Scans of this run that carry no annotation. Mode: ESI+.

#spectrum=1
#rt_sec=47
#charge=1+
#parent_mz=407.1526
   peak_mz        int
=====================
   60.0061         52
   70.0658        149
   84.0812        130
  116.0708         97
  129.1020         97
  147.1125         54
  407.1507        999

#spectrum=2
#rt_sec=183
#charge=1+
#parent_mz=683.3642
   peak_mz        int
=====================
   70.0657         38
   84.0814         31
   86.0970         41
  148.0734         23
  180.1015         30
  190.0837         21
  204.0632        241
  327.1680         86
  345.1780        118
  361.1732        999

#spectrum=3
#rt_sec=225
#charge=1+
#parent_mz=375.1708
   peak_mz        int
=====================
  148.0734        255
  184.0736         33
  202.0839        999
  208.0965         31
  250.1429         42
  283.1770         24
  327.1677        239
  375.1700         54

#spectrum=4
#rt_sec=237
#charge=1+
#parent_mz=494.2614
   peak_mz        int
=====================
  148.0734        215
  180.1021         67
  184.0738         27
  202.0839        999
  309.0745         20
  315.1677        135
  327.1678        500

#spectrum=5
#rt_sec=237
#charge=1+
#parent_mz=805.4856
   peak_mz        int
=====================
   84.0813         37
  126.0914         33
  148.1121        310
  155.0704         22
  165.1389         47
  180.1019        999
  192.1021         43
  209.1283        136
  293.1859         30
  305.1860        228
  343.2012         65
  388.2230        207
  501.3086         32
  513.3072        239

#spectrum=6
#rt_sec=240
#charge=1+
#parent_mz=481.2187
   peak_mz        int
=====================
   81.0708         77
   83.0860        117
   93.0704        116
   95.0861         79
  111.0804         78
  123.0555         72
  126.0918        106
  180.1027         75
  204.9701         87
  335.2646         80
  481.2189        999

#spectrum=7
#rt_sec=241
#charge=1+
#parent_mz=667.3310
   peak_mz        int
=====================
  148.0737        171
  180.1019        260
  202.0842        224
  293.2110         78
  329.1846        192
  345.1427        255
  357.1780        124
  437.9947         82
  457.1947        999
  486.7390         76
  549.3034         97
  628.6184        102
  631.6136         81
  667.3278        130

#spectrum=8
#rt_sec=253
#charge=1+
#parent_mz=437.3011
   peak_mz        int
=====================
   83.0861        152
   84.0813        171
   97.1016        207
  125.0965        134
  138.1281        131
  204.1749        999
  251.1180        155
  252.1219        227
  267.2067        810
  276.1955        809
  312.1424        309
  321.2171        187
  339.2285        498
  437.2990        861

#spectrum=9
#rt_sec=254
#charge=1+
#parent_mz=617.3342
   peak_mz        int
=====================
  148.0755        775
  166.0866        372
  190.0839         69
  202.0837        816
  281.1623         76
  293.0904         83
  301.1547        125
  313.1521        999
  315.1683        715
  325.1546        161
  327.1683         94
  455.1543         70
  492.2463         83
  617.3306        168

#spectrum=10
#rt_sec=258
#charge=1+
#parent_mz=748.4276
   peak_mz        int
=====================
  122.0601         30
  126.0916         25
  152.0710         77
  155.0703         31
  164.0711         64
  180.1019        999
  271.1433         26
  305.1856         66
  331.1649        280
  456.2498        259

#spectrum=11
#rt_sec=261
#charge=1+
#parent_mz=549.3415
   peak_mz        int
=====================
  132.0813         24
  134.0966        170
  150.0915         32
  180.1019        999
  257.1650        342
  305.1861         45

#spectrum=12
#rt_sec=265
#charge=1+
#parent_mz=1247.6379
   peak_mz        int
=====================
  180.1019        320
  252.0323         28
  293.0941         20
  333.1265         72
  347.1049        181
  359.1053        225
  364.1212         34
  365.1158        999
  366.1190         31
  377.1157         46
  401.1142         24
  472.1893        119
  526.2015         44
  651.2836        304

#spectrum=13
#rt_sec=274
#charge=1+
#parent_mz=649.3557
   peak_mz        int
=====================
  148.0732        289
  158.0940         43
  180.1028         55
  190.0838        209
  202.0838        999
  232.0947         56
  281.1622        112
  313.1516        296
  315.1677        914
  325.1524        121
  327.1681        314
  367.1644         44
  492.2468        208
  617.3316        221

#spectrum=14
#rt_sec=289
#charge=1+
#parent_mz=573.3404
   peak_mz        int
=====================
  146.0577        164
  148.0733        254
  184.0736         33
  202.0838        999
  269.1620         26
  281.1623         64
  283.1785         22
  315.1678        744
  327.1679        347
  448.2573         23
  573.3406        132

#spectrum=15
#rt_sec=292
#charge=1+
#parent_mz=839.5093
   peak_mz        int
=====================
  407.1668         30
  409.1816        152
  410.1964         37
  411.1980        999
  427.1930        129
  428.2054         38
  429.2086        816
  441.1682         21
  447.2199         66
  452.2233         21

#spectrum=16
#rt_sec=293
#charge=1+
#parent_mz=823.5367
   peak_mz        int
=====================
   92.8583         27
  137.8532         29
  155.0709         29
  346.0170         34
  395.2242         68
  413.1857         40
  413.2364        461
  429.1923         30
  431.1922         51
  431.2476        775
  449.2572        999
  467.2687        118
  538.2750         32
  688.5066         32

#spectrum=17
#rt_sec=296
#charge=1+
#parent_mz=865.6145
   peak_mz        int
=====================
   80.9485        721
   82.9454         22
  437.2639        200
  473.2401        349
  473.3227        999

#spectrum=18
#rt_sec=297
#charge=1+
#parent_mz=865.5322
   peak_mz        int
=====================
   80.9485        999
   82.9455         24
  415.2814         31
  437.2641        230
  473.2400        536
  473.3228        933
  530.6124         20

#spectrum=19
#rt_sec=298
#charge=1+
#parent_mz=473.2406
   peak_mz        int
=====================
   80.9485        999
  437.2639        180
  473.2424         85

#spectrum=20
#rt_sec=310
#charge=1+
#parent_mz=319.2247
   peak_mz        int
=====================
   59.0499        108
   81.0339         60
   81.0705        133
   93.0703         68
   95.0861        166
  105.0700         62
  109.1020         72
  121.1019         89
  123.0442         93
  127.0393         61
  185.0815         87
  273.2216         56
  301.2155         60
  319.2246        999

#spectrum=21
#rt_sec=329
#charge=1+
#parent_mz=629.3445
   peak_mz        int
=====================
  155.0704         39
  239.0675        107
  413.2663        999
  414.2727         22
  629.3440        227

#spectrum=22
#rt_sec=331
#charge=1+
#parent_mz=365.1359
   peak_mz        int
=====================
   57.0249         53
   79.0550         68
   93.0703         66
  163.1493         79
  169.1012         79
  171.1166        137
  189.1634         68
  211.1483        195
  282.9593         78
  283.2419        195
  309.1382         85
  316.7017         65
  365.1364        999

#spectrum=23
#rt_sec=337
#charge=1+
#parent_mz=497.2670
   peak_mz        int
=====================
  185.0112        201
  189.0063        101
  203.0215        625
  215.0170        176
  339.1617        217
  357.1718        204
  359.1870        110
  399.1826        200
  411.1836        136
  413.1993        432
  415.2136        999
  433.2215        444
  451.2296        381
  469.2451        500

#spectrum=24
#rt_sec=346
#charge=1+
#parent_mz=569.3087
   peak_mz        int
=====================
  104.9244         36
  114.8533         35
  139.9704         36
  148.0733        239
  202.0839        999
  315.1680        752
  327.1671        360
  402.8843         45
  423.1700         60
  569.3081         80

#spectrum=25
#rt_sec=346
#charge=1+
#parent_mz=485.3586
   peak_mz        int
=====================
  104.1141        111
  134.0287        123
  152.0723        113
  154.1099         99
  187.0371        653
  189.1058        123
  316.1724        117
  321.2767        999
  322.2789        305
  423.3147        122

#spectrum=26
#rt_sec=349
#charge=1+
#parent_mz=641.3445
   peak_mz        int
=====================
   57.0707         45
   72.9447         52
   86.9617         51
  103.0393        110
  121.0262         53
  247.0680         66
  321.2093         70
  322.2129         75
  339.2206        162
  340.2236        135
  341.2204         65
  357.2304        122
  358.2341        133
  411.2509        999

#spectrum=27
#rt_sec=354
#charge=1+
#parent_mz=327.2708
   peak_mz        int
=====================
   52.0389         30
   64.9627         33
   69.0705         48
   77.0060        270
   81.0708         44
   95.0163        999
   95.0864         42
  204.2148         43
  263.8902         44
  309.1201         54
  309.2571         39
  327.2705        338

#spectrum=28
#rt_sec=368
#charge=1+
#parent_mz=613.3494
   peak_mz        int
=====================
   95.8898         57
  233.8611         64
  239.0684        174
  346.8552         72
  372.1853         74
  397.2712        999
  549.6552         63
  613.3533        368

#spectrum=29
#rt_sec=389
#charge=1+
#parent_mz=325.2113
   peak_mz        int
=====================
  116.9720         75
  184.8888         53
  233.8992        286
  238.8796        126
  261.0429        184
  261.8940        247
  284.0591         83
  291.8860         57
  325.2115        999

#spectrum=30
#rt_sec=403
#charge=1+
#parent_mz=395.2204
   peak_mz        int
=====================
  116.9725        234
  145.0160        153
  158.9951        342
  173.0107        449
  174.9902        618
  177.0056        332
  185.0105        190
  187.0265        208
  189.0058        618
  191.0210        197
  203.0211        197
  313.1667        477
  331.1775        999
  349.1884        607

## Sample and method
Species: Homo sapiens
Instrument: Q Exactive
Study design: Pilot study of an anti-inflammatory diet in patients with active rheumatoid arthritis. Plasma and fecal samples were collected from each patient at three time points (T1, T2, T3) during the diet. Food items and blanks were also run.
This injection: method: C18 reverse phase, ESI positive, Q Exactive; material: feces; time: visit T1; clinical group: rheumatoid arthritis; extract: methanol-water (1:1); treatment: anti-inflammatory diet
Dataset: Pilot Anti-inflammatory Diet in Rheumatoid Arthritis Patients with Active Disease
